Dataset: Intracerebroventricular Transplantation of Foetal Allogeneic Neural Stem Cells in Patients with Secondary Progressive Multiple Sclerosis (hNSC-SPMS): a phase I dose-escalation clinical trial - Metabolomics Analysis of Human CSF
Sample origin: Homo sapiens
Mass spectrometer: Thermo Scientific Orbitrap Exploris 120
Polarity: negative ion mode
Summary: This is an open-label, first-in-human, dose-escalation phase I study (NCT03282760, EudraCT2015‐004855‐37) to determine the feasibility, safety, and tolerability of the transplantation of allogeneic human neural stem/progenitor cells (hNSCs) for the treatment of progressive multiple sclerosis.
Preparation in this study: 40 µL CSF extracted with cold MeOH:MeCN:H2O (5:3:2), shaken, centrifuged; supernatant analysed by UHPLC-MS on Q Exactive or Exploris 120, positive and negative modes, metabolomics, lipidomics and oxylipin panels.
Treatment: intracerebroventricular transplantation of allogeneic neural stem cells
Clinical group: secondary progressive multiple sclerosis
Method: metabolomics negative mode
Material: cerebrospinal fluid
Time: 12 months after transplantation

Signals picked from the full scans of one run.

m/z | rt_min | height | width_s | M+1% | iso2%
897.1534 | 3.75 | 1.8e5 | 3 | - | -
817.1581 | 3.75 | 1.5e5 | 4 | - | -
861.2387 | 3.75 | 1.4e5 | 1 | - | -
179.0561 | 3.75 | 1.4e5 | 8 | - | -
248.5817 | 3.75 | 1.2e5 | 2 | - | -
878.5921 | 3.75 | 1.1e5 | 3 | - | -
423.0739 | 3.75 | 1.0e5 | 1 | - | -
855.6597 | 3.75 | 9.5e4 | 2 | - | -
163.0615 | 3.75 | 8.3e4 | 2 | - | -
128.0353 | 3.76 | 9.6e5 | 1 | - | -
88.0040 | 3.76 | 9.4e5 | 3 | - | -
373.0452 | 3.76 | 6.3e5 | 4 | 23 | -
87.0088 | 3.76 | 4.6e5 | 4 | - | -
467.2866 | 3.76 | 3.3e5 | 6 | - | -
329.2882 | 3.76 | 2.9e5 | 2 | - | -
103.0037 | 3.76 | 2.9e5 | 2 | - | -
593.3732 | 3.76 | 2.7e5 | 6 | - | -
281.2486 | 3.76 | 2.5e5 | 13 | - | -
253.2173 | 3.76 | 2.5e5 | 15 | - | -
847.2233 | 3.76 | 1.7e5 | 1 | - | -
121.0295 | 3.76 | 1.5e5 | 5 | - | -
684.1727 | 3.76 | 1.3e5 | 3 | - | -
521.3871 | 3.76 | 1.3e5 | 2 | - | -
512.3617 | 3.76 | 9.2e4 | 2 | - | -
215.0924 | 3.76 | 9.2e4 | 3 | - | -
277.0513 | 3.76 | 8.5e4 | 4 | - | -
222.1213 | 3.76 | 8.3e4 | 2 | - | -
819.5516 | 3.76 | 7.0e4 | 2 | - | -
221.1215 | 3.76 | 1.2e6 | 4 | 11 | -
155.0018 | 3.76 | 1.1e6 | 2 | - | -
103.0401 | 3.76 | 1.1e6 | 3 | - | -
742.5390 | 3.76 | 4.5e5 | 2 | 46 | -
473.3851 | 3.76 | 4.4e5 | 3 | - | -
417.3405 | 3.76 | 4.4e5 | 4 | - | -
716.5236 | 3.76 | 4.2e5 | 2 | 48 | -
117.0193 | 3.76 | 3.4e5 | 2 | - | -
902.5218 | 3.76 | 3.0e5 | 3 | - | -
766.5388 | 3.76 | 2.9e5 | 2 | 54 | 79
820.5642 | 3.76 | 2.7e5 | 2 | - | -
449.2944 | 3.76 | 2.7e5 | 3 | 29 | -
425.1854 | 3.76 | 2.6e5 | 3 | - | -
774.5444 | 3.76 | 2.5e5 | 3 | 39 | 42
134.0472 | 3.76 | 2.4e5 | 7 | - | -
129.0557 | 3.76 | 2.3e5 | 5 | - | -
172.9579 | 3.76 | 2.0e5 | 2 | - | -
750.5447 | 3.76 | 1.9e5 | 2 | 70 | -
179.0350 | 3.76 | 1.9e5 | 2 | - | -
788.5450 | 3.76 | 1.8e5 | 1 | - | -
686.1157 | 3.76 | 1.7e5 | 2 | 59 | -
159.0663 | 3.76 | 1.5e5 | 4 | - | -
810.5291 | 3.76 | 1.5e5 | 2 | - | -
171.0663 | 3.76 | 1.5e5 | 2 | - | -
94.9807 | 3.76 | 1.5e5 | 3 | - | -
701.5941 | 3.76 | 1.4e5 | 2 | - | -
953.1224 | 3.76 | 1.4e5 | 3 | - | -
306.1968 | 3.76 | 1.3e5 | 2 | - | -
535.1351 | 3.76 | 1.2e5 | 4 | - | -
617.4823 | 3.76 | 1.2e5 | 2 | 60 | -
926.5213 | 3.76 | 1.1e5 | 3 | - | -
700.5291 | 3.76 | 1.1e5 | 1 | - | -
117.0557 | 3.76 | 1.1e5 | 4 | - | -
743.1941 | 3.76 | 1.0e5 | 3 | 63 | -
237.0985 | 3.76 | 9.8e4 | 2 | - | -
849.2212 | 3.76 | 9.7e4 | 2 | - | -
203.0561 | 3.76 | 9.4e4 | 1 | - | -
269.2487 | 3.76 | 8.9e4 | 7 | - | -
161.1003 | 3.76 | 8.7e4 | 2 | - | -
371.1383 | 3.76 | 8.0e4 | 2 | - | -
611.3836 | 3.76 | 7.9e4 | 2 | - | -
778.5600 | 3.77 | 1.3e6 | 3 | 38 | 13
840.5761 | 3.77 | 1.2e6 | 2 | 49 | -
868.6074 | 3.77 | 9.2e5 | 2 | 46 | 21
826.5603 | 3.77 | 7.9e5 | 3 | 45 | -
828.5764 | 3.77 | 6.0e5 | 3 | 47 | -
792.5324 | 3.77 | 5.6e5 | 2 | 49 | 23
854.5916 | 3.77 | 4.3e5 | 3 | 64 | 29
866.5917 | 3.77 | 4.1e5 | 2 | 57 | -
747.5660 | 3.77 | 2.8e5 | 6 | - | -
617.2311 | 3.77 | 2.6e5 | 2 | 56 | -
852.5760 | 3.77 | 2.5e5 | 2 | 52 | -
685.1155 | 3.77 | 2.2e5 | 3 | - | -
790.5603 | 3.77 | 2.0e5 | 2 | 56 | -
892.6070 | 3.77 | 2.0e5 | 2 | 60 | -
75.0088 | 3.77 | 1.8e5 | 4 | - | -
869.6748 | 3.77 | 1.8e5 | 2 | 46 | -
519.1036 | 3.77 | 1.7e5 | 2 | - | -
794.5487 | 3.77 | 1.7e5 | 2 | - | -
687.5788 | 3.77 | 1.2e5 | 2 | - | -
366.2173 | 3.77 | 1.0e5 | 2 | - | -
352.2017 | 3.77 | 9.5e4 | 1 | - | -
448.0638 | 3.77 | 9.1e4 | 2 | - | -
136.8632 | 3.77 | 8.0e4 | 3 | - | -
842.5919 | 3.77 | 1.1e6 | 2 | 48 | -
655.1593 | 3.77 | 9.2e5 | 3 | 43 | 30
445.0847 | 3.77 | 7.7e5 | 6 | 40 | 22
593.1224 | 3.77 | 7.0e5 | 5 | 48 | 31
761.5815 | 3.77 | 6.3e5 | 6 | 43 | -
136.8917 | 3.77 | 6.0e5 | 2 | - | -
669.1747 | 3.77 | 4.0e5 | 2 | 39 | -
371.0659 | 3.77 | 1.8e5 | 4 | - | -
799.5602 | 3.77 | 1.1e5 | 2 | - | -
790.1458 | 3.77 | 1.0e5 | 2 | - | -
715.1257 | 3.77 | 7.9e4 | 2 | - | -
884.5638 | 3.77 | 7.2e4 | 3 | - | -
596.1742 | 3.77 | 6.9e4 | 2 | - | -
685.1707 | 3.77 | 6.9e4 | 4 | - | -
787.5970 | 3.77 | 5.9e4 | 4 | - | -
521.1373 | 3.77 | 1.1e6 | 13 | 43 | 24
173.0819 | 3.77 | 2.4e5 | 2 | - | -
653.1436 | 3.77 | 1.3e5 | 4 | - | -
187.0976 | 3.78 | 2.2e5 | 3 | - | -
748.5693 | 3.78 | 1.2e5 | 5 | - | -
221.8005 | 3.78 | 1.1e5 | 2 | - | -
187.0099 | 3.79 | 3.7e5 | 1 | 11 | -
217.0031 | 3.79 | 3.6e5 | 1 | - | -
236.9713 | 3.79 | 1.4e5 | 2 | - | -
202.9874 | 3.79 | 1.1e5 | 2 | - | -
235.9737 | 3.79 | 1.1e5 | 2 | - | -
171.0277 | 3.79 | 9.4e4 | 3 | - | -
157.0119 | 3.79 | 7.2e4 | 1 | - | -
391.2969 | 3.79 | 6.9e4 | 5 | - | -
201.0255 | 3.79 | 9.3e5 | 2 | 10 | 13
112.9856 | 3.79 | 7.4e5 | 4 | - | -
123.9021 | 3.79 | 5.3e5 | 4 | - | -
234.9758 | 3.79 | 3.6e5 | 2 | - | -
100.9337 | 3.79 | 3.0e5 | 3 | - | -
145.0507 | 3.79 | 2.5e5 | 4 | - | -
156.9909 | 3.79 | 2.4e5 | 2 | - | -
144.9235 | 3.79 | 9.0e4 | 3 | - | -
159.1027 | 3.79 | 6.9e4 | 3 | - | -
173.1183 | 3.79 | 6.8e4 | 3 | - | -
171.1027 | 3.80 | 3.8e5 | 4 | - | -
157.0871 | 3.80 | 2.4e5 | 4 | - | -
149.0608 | 3.80 | 2.1e5 | 4 | - | -
119.0350 | 3.80 | 1.5e5 | 16 | - | -
143.0714 | 3.80 | 1.2e5 | 8 | - | -
142.9752 | 3.80 | 8.8e4 | 2 | - | -
223.0823 | 3.80 | 8.6e4 | 5 | - | -
183.1027 | 3.80 | 7.4e4 | 3 | - | -
131.0714 | 3.80 | 7.0e4 | 2 | - | -
145.0871 | 3.80 | 6.6e4 | 3 | - | -
315.1813 | 3.80 | 6.1e4 | 2 | - | -
242.1762 | 3.80 | 1.7e5 | 1 | - | -
185.1183 | 3.80 | 1.5e5 | 2 | - | -
279.2329 | 3.80 | 9.4e4 | 11 | - | -
174.9536 | 3.80 | 6.6e4 | 2 | - | -
118.9242 | 3.81 | 7.2e5 | 1 | - | -
122.9695 | 3.81 | 5.8e5 | 1 | - | -
103.0037 | 3.81 | 3.4e5 | 3 | - | -
201.8929 | 3.81 | 2.1e5 | 2 | - | -
213.1496 | 3.81 | 1.7e5 | 1 | - | -
280.8658 | 3.81 | 1.6e5 | 1 | - | -
418.8101 | 3.81 | 1.6e5 | 1 | - | -
320.8803 | 3.81 | 1.1e5 | 1 | - | -
122.0724 | 3.81 | 1.1e5 | 4 | - | -
133.0143 | 3.81 | 1.0e5 | 6 | - | -
100.9676 | 3.81 | 9.5e4 | 1 | - | -
318.8848 | 3.81 | 7.0e4 | 2 | - | -
199.1340 | 3.81 | 6.9e4 | 2 | - | -
285.2072 | 3.81 | 6.1e4 | 2 | - | -
98.9720 | 3.81 | 8.9e5 | 2 | - | -
278.8703 | 3.81 | 5.2e5 | 2 | - | -
180.9406 | 3.81 | 2.1e5 | 2 | - | -
176.9492 | 3.81 | 2.0e5 | 2 | - | -
416.8144 | 3.81 | 1.4e5 | 1 | - | -
358.8433 | 3.81 | 1.4e5 | 1 | - | -
156.9973 | 3.81 | 1.3e5 | 3 | - | -
311.1687 | 3.81 | 1.2e5 | 2 | - | -
196.8853 | 3.81 | 1.2e5 | 2 | - | -
436.8205 | 3.81 | 1.1e5 | 1 | - | -
158.9931 | 3.81 | 1.1e5 | 2 | - | -
279.8702 | 3.81 | 1.0e5 | 2 | - | -
240.9081 | 3.81 | 9.9e4 | 2 | - | -
256.9222 | 3.81 | 8.7e4 | 1 | - | -
292.8994 | 3.81 | 8.1e4 | 2 | - | -
238.8917 | 3.81 | 7.7e4 | 2 | - | -
227.1653 | 3.81 | 7.6e4 | 1 | - | -
144.9774 | 3.81 | 7.5e4 | 2 | - | -
158.9254 | 3.81 | 7.2e4 | 2 | - | -
763.5882 | 3.81 | 6.7e4 | 4 | - | -
258.9178 | 3.81 | 5.9e4 | 2 | - | -
198.8972 | 3.82 | 1.3e6 | 2 | - | -
277.8744 | 3.82 | 4.1e5 | 2 | - | -
178.9449 | 3.82 | 2.6e5 | 2 | - | -
238.9119 | 3.82 | 2.0e5 | 2 | - | -
96.9763 | 3.82 | 1.8e5 | 2 | - | -
199.8972 | 3.82 | 1.7e5 | 2 | - | -
236.9159 | 3.82 | 1.5e5 | 2 | - | -
274.8793 | 3.82 | 1.3e5 | 8 | - | -
161.9136 | 3.82 | 1.1e5 | 4 | - | -
575.1037 | 3.82 | 9.4e4 | 2 | - | -
173.0091 | 3.82 | 9.2e4 | 3 | - | -
164.8892 | 3.82 | 8.4e4 | 2 | - | -
143.1078 | 3.82 | 8.3e4 | 8 | - | -
572.1038 | 3.82 | 7.7e4 | 3 | - | -
573.1032 | 3.82 | 7.1e4 | 3 | - | -
191.0197 | 3.82 | 5.6e5 | 5 | 8 | -
257.1758 | 3.82 | 5.5e5 | 1 | - | -
157.1234 | 3.82 | 4.1e5 | 1 | - | -
354.8519 | 3.82 | 2.1e5 | 2 | 26 | 96
88.9881 | 3.82 | 2.0e5 | 4 | - | -
336.7958 | 3.82 | 1.4e5 | 12 | - | -
346.0558 | 3.82 | 1.3e5 | 6 | - | -
204.9040 | 3.82 | 1.1e5 | 3 | - | -
297.2435 | 3.82 | 1.0e5 | 10 | - | -
290.9033 | 3.82 | 9.6e4 | 2 | - | -
143.9157 | 3.82 | 8.5e4 | 4 | - | -
325.1844 | 3.82 | 7.9e4 | 2 | - | -
180.8595 | 3.82 | 7.1e4 | 1 | - | -
202.9032 | 3.82 | 6.0e4 | 2 | - | -
240.8708 | 3.82 | 4.4e5 | 6 | - | -
159.8939 | 3.82 | 4.1e5 | 4 | - | -
160.8927 | 3.82 | 4.0e5 | 4 | - | -
340.7960 | 3.82 | 4.0e5 | 14 | - | -
156.8949 | 3.82 | 3.6e5 | 4 | - | -
238.8701 | 3.82 | 3.0e5 | 5 | - | -
338.7953 | 3.82 | 2.8e5 | 15 | - | -
164.8955 | 3.82 | 2.3e5 | 5 | - | -
158.8931 | 3.82 | 2.3e5 | 4 | - | -
334.7975 | 3.82 | 2.2e5 | 14 | - | -
137.8919 | 3.82 | 2.0e5 | 8 | - | -
342.7982 | 3.82 | 1.3e5 | 14 | - | -
162.8935 | 3.83 | 5.5e5 | 4 | - | -
171.1391 | 3.83 | 3.9e5 | 2 | - | -
237.8712 | 3.83 | 3.1e5 | 4 | - | -
337.7965 | 3.83 | 2.5e5 | 14 | - | -
161.8941 | 3.83 | 2.2e5 | 3 | - | -
236.8705 | 3.83 | 1.5e5 | 6 | - | -
239.8714 | 3.83 | 1.5e5 | 5 | - | -
339.7963 | 3.83 | 1.4e5 | 15 | - | -
93.0206 | 3.83 | 9.8e4 | 2 | - | -
135.8948 | 3.83 | 6.5e5 | 8 | - | -
132.9002 | 3.83 | 3.0e5 | 7 | - | -
234.8722 | 3.83 | 2.7e5 | 6 | - | -
271.2279 | 3.83 | 1.0e5 | 4 | - | -
819.5603 | 3.83 | 6.9e4 | 4 | - | -
794.5549 | 3.83 | 6.3e4 | 4 | - | -
185.1547 | 3.84 | 8.8e4 | 3 | - | -
103.9567 | 3.84 | 6.3e4 | 4 | - | -
169.8338 | 3.84 | 6.2e4 | 3 | - | -
269.2122 | 3.84 | 2.4e5 | 6 | - | -
149.9447 | 3.84 | 6.8e4 | 5 | - | -
242.8727 | 3.85 | 1.5e5 | 6 | - | -
132.9294 | 3.85 | 1.4e5 | 5 | - | -
818.5558 | 3.85 | 1.2e5 | 4 | - | -
147.9465 | 3.85 | 1.2e5 | 9 | - | -
155.0018 | 3.85 | 5.8e5 | 16 | - | -
114.9363 | 3.85 | 4.8e5 | 9 | - | -
130.9312 | 3.85 | 2.9e5 | 6 | - | -
763.5609 | 3.85 | 6.8e4 | 4 | - | -
123.9021 | 3.86 | 3.7e5 | 3 | - | -
116.9343 | 3.86 | 1.8e5 | 9 | - | -
341.7959 | 3.86 | 6.3e4 | 14 | - | -
593.4789 | 3.86 | 5.9e4 | 4 | - | -
199.1703 | 3.86 | 1.6e5 | 2 | - | -
352.8562 | 3.86 | 7.3e4 | 8 | 26 | -
93.0207 | 3.87 | 1.1e5 | 3 | - | -
371.1203 | 3.87 | 6.4e4 | 16 | - | -
65.0145 | 3.88 | 4.4e5 | 9 | - | -
96.9697 | 3.88 | 3.8e5 | 19 | - | -
264.9520 | 3.88 | 1.9e5 | 19 | - | -
132.9235 | 3.88 | 8.0e4 | 9 | - | -
379.2521 | 3.88 | 7.8e4 | 3 | - | -
118.9269 | 3.88 | 3.0e5 | 5 | - | -
329.2698 | 3.88 | 2.0e5 | 4 | 20 | -
339.0028 | 3.88 | 1.1e5 | 8 | - | -
213.1860 | 3.89 | 1.2e5 | 3 | - | -
225.1860 | 3.89 | 1.2e5 | 2 | - | -
383.1895 | 3.89 | 3.9e5 | 3 | 21 | -
241.2173 | 3.89 | 1.6e5 | 15 | - | -
78.9591 | 3.89 | 1.0e5 | 18 | - | -
426.0222 | 3.89 | 1.0e5 | 15 | - | -
118.9328 | 3.89 | 9.0e4 | 18 | - | -
311.0993 | 3.89 | 7.8e4 | 23 | - | -
239.2017 | 3.89 | 6.0e4 | 8 | - | -
192.9114 | 3.90 | 2.6e5 | 9 | - | -
632.1728 | 3.90 | 1.4e5 | 3 | 42 | -
176.8953 | 3.90 | 9.9e4 | 9 | - | -
272.8832 | 3.90 | 4.0e5 | 7 | - | -
578.3464 | 3.90 | 9.5e4 | 3 | 36 | -
195.9058 | 3.91 | 7.1e5 | 10 | 10 | -
595.4945 | 3.91 | 9.7e4 | 4 | 44 | -
273.8831 | 3.91 | 8.7e4 | 6 | - | -
118.9269 | 3.91 | 2.9e5 | 2 | - | -
227.2017 | 3.93 | 2.2e5 | 15 | - | -
191.0198 | 3.94 | 4.8e5 | 15 | - | -
236.8874 | 3.95 | 7.2e4 | 13 | - | -
118.9269 | 3.95 | 2.6e5 | 3 | - | -
196.8949 | 3.95 | 1.2e5 | 11 | - | -
220.9136 | 3.96 | 1.4e5 | 34 | - | -
161.1004 | 3.97 | 1.3e5 | 15 | - | -
174.8872 | 3.97 | 8.6e4 | 16 | - | -
118.9269 | 3.98 | 2.2e5 | 4 | - | -
218.8519 | 3.98 | 1.0e5 | 11 | - | -
272.8203 | 3.98 | 8.7e4 | 16 | - | -
295.8312 | 3.99 | 3.5e5 | 9 | - | -
292.8367 | 3.99 | 1.4e5 | 8 | - | -
214.8593 | 4.00 | 2.3e5 | 10 | - | -
236.8779 | 4.00 | 7.9e4 | 14 | - | -
296.8293 | 4.00 | 8.9e4 | 8 | - | -
294.8311 | 4.01 | 1.3e6 | 9 | - | -
217.8539 | 4.01 | 4.6e5 | 11 | 7 | 5
316.7791 | 4.02 | 2.0e5 | 6 | 33 | -
505.9885 | 4.02 | 6.3e4 | 18 | - | -
316.8901 | 4.03 | 1.1e5 | 12 | - | -
257.8464 | 4.03 | 1.2e5 | 15 | - | -
256.8463 | 4.04 | 4.6e5 | 16 | - | -
93.0207 | 4.04 | 1.1e5 | 14 | - | -
156.9211 | 4.08 | 1.4e5 | 37 | - | -
167.0377 | 4.08 | 1.1e5 | 24 | - | -
106.0411 | 4.12 | 1.2e5 | 24 | - | -
178.9030 | 4.12 | 8.0e4 | 31 | - | -
260.9061 | 4.15 | 6.5e4 | 20 | - | -
118.9269 | 4.15 | 1.5e5 | 4 | - | -
286.9738 | 4.16 | 1.1e5 | 10 | - | -
181.0095 | 4.16 | 1.6e5 | 8 | - | -
352.9454 | 4.16 | 8.7e4 | 6 | - | -
310.9350 | 4.16 | 8.0e4 | 6 | - | -
392.9380 | 4.16 | 6.7e4 | 4 | - | -
99.0064 | 4.17 | 4.1e5 | 10 | - | -
204.9706 | 4.17 | 2.3e5 | 8 | - | -
246.9812 | 4.17 | 1.6e5 | 11 | - | -
270.9424 | 4.17 | 1.0e5 | 8 | - | -
162.9601 | 4.17 | 7.5e4 | 8 | - | -
328.9843 | 4.17 | 6.2e4 | 5 | - | -
112.9857 | 4.17 | 2.0e5 | 44 | - | -
176.9837 | 4.17 | 7.6e4 | 8 | - | -
100.9857 | 4.18 | 1.0e5 | 13 | - | -
93.0207 | 4.19 | 9.3e4 | 3 | - | -
156.9909 | 4.19 | 7.6e4 | 8 | - | -
93.0207 | 4.23 | 1.0e5 | 2 | - | -
93.0207 | 4.25 | 1.0e5 | 2 | - | -
96.9697 | 4.27 | 1.9e5 | 36 | - | -
93.0207 | 4.28 | 8.3e4 | 1 | - | -
159.8939 | 4.30 | 1.3e5 | 8 | - | -
93.0207 | 4.37 | 9.4e4 | 5 | - | -
93.0207 | 4.46 | 1.0e5 | 5 | - | -
159.8939 | 4.53 | 1.3e5 | 8 | - | -
93.0207 | 4.54 | 1.0e5 | 3 | - | -
93.0207 | 4.59 | 9.2e4 | 4 | - | -
93.0207 | 4.63 | 9.9e4 | 2 | - | -
93.0207 | 4.72 | 9.8e4 | 4 | - | -
93.0207 | 4.74 | 9.8e4 | 3 | - | -
96.9697 | 4.81 | 1.3e5 | 5 | - | -
93.0207 | 4.86 | 9.7e4 | 8 | - | -
98.0248 | 4.88 | 1.5e5 | 35 | - | -
98.0248 | 4.89 | 1.6e5 | 7 | - | -
